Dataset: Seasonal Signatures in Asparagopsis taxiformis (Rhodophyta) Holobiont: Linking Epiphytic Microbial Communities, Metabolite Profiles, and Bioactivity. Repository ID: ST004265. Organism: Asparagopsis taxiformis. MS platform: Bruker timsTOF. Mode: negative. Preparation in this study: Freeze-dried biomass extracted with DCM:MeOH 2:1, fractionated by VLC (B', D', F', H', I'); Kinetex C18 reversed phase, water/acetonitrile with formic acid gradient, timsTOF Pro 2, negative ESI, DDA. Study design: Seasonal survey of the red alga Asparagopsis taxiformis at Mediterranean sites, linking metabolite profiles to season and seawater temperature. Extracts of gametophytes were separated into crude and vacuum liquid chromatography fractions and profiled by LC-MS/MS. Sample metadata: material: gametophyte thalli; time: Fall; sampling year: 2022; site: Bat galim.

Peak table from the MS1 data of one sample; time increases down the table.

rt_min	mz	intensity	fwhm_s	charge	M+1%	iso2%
6.30	760.4530	3.3e3	7	-	-	-
6.30	588.5974	1.5e3	13	-	-	-
6.30	254.7502	1.2e3	14	-	-	-
6.32	596.6062	3.5e3	13	-	-	-
6.32	640.5968	3.0e3	22	-	-	-
6.32	638.5980	2.5e3	35	-	-	-
6.32	636.5970	1.3e3	29	-	-	-
6.35	334.8967	4.9e3	153	-	-	-
6.35	622.5588	4.1e3	7	-	-	-
6.35	756.6083	3.9e3	6	-	-	-
6.35	748.6171	3.8e3	6	-	-	-
6.35	620.5616	3.6e3	7	-	-	-
6.35	642.5946	2.3e3	24	-	-	-
6.35	494.6721	1.4e3	19	-	-	-
6.37	702.6287	5.4e3	6	-	-	-
6.37	782.4027	3.9e3	8	-	-	-
6.37	687.5163	3.2e3	9	-	-	-
6.37	664.5104	3.1e3	10	-	-	-
6.37	120.9100	2.2e3	239	-	-	-
6.37	596.6705	1.7e3	25	-	-	-
6.40	757.5351	5.5e3	8	-	-	-
6.40	839.4593	5.2e3	8	-	-	-
6.40	397.7673	5.2e3	7	-	-	-
6.40	837.4619	4.9e3	7	-	-	-
6.40	597.5988	4.8e3	5	-	-	-
6.40	403.7613	4.5e3	7	-	-	-
6.40	755.5377	4.4e3	8	-	-	-
6.40	772.4131	4.3e3	7	-	-	-
6.40	666.5088	4.2e3	10	-	-	-
6.40	759.5334	4.0e3	8	-	-	-
6.40	835.4641	3.3e3	7	-	-	-
6.40	668.5064	3.3e3	12	-	-	-
6.40	688.5935	2.9e3	6	-	-	-
6.40	670.5033	1.3e3	8	-	-	-
6.40	398.8106	1.1e3	13	-	-	-
6.43	518.5913	5.4e3	8	-	-	-
6.43	330.7441	5.4e3	9	-	-	-
6.43	630.5900	5.3e3	16	-	-	-
6.43	236.8787	3.4e3	9	-	-	-
6.43	634.5869	2.8e3	23	-	-	-
6.43	628.5928	2.7e3	16	-	-	-
6.43	234.8805	2.5e3	8	-	-	-
6.43	686.5930	1.9e3	6	-	-	-
6.43	328.8813	1.5e3	30	-	-	-
6.43	350.8706	1.4e3	16	-	-	-
6.45	396.7136	3.1e3	8	-	-	-
6.45	394.7165	2.8e3	8	-	-	-
6.45	241.2177	1.8e3	28	-	-	-
6.45	550.6649	1.5e3	5	-	-	-
6.45	164.8994	1.3e3	13	-	-	-
6.48	759.4171	4.0e3	5	-	-	-
6.48	749.4264	3.7e3	5	-	-	-
6.48	638.5135	2.4e3	6	-	-	-
6.48	140.9195	1.5e3	10	-	-	-
6.50	581.6525	5.4e3	6	-	-	-
6.50	577.6567	4.8e3	6	-	-	-
6.52	277.1846	5.2e3	13	-	-	-
6.52	588.5811	2.3e3	11	-	-	-
6.52	590.5803	2.0e3	7	-	-	-
6.53	618.5727	4.5e3	6	-	-	-
6.53	620.5699	2.8e3	5	-	-	-
6.53	734.9557	2.4e3	16	-	-	-
6.53	654.6618	2.4e3	5	-	-	-
6.53	520.6536	2.3e3	5	-	-	-
6.53	656.6610	2.1e3	5	-	-	-
6.53	166.8980	1.4e3	9	-	-	-
6.55	416.8480	3.3e3	9	-	-	-
6.55	722.3991	3.2e3	5	-	-	-
6.55	730.3914	3.1e3	5	-	-	-
6.55	356.8267	1.9e3	6	-	-	-
6.57	348.7373	5.3e3	5	-	-	-
6.57	346.7390	5.1e3	7	-	-	-
6.60	710.5004	2.7e3	6	-	-	-
6.60	684.4390	1.7e3	6	-	-	-
6.62	682.4417	1.5e3	7	-	-	-
6.65	425.1588	5.1e3	6	-	-	-
6.65	145.0509	4.9e3	6	-	-	-
6.65	431.1715	4.8e3	6	-	-	-
6.65	465.0927	4.2e3	7	-	-	-
6.65	467.0905	3.6e3	6	-	-	-
6.65	454.6970	3.5e3	7	-	-	-
6.65	513.0780	2.8e3	9	-	-	-
6.65	768.5145	2.0e3	9	-	-	-
6.65	770.5155	1.6e3	6	-	-	-
6.67	274.8216	5.2e3	19	-	-	-
6.67	456.6946	5.2e3	7	-	-	-
6.67	276.8194	5.0e3	19	-	-	-
6.67	297.1529	3.0e3	8	-	-	-
6.67	746.9556	2.6e3	15	-	-	-
6.67	714.5271	1.9e3	8	-	-	-
6.67	726.5048	1.5e3	9	-	-	-
6.67	300.8187	1.2e3	7	-	-	-
6.69	814.4644	5.5e3	9	-	-	-
6.69	812.4659	5.4e3	10	-	-	-
6.69	582.5229	4.7e3	5	-	-	-
6.69	816.4620	3.7e3	7	-	-	-
6.69	442.6784	3.6e3	6	-	-	-
6.69	810.4680	3.5e3	7	-	-	-
6.69	860.4531	2.5e3	8	-	-	-
6.69	858.4539	1.8e3	10	-	-	-
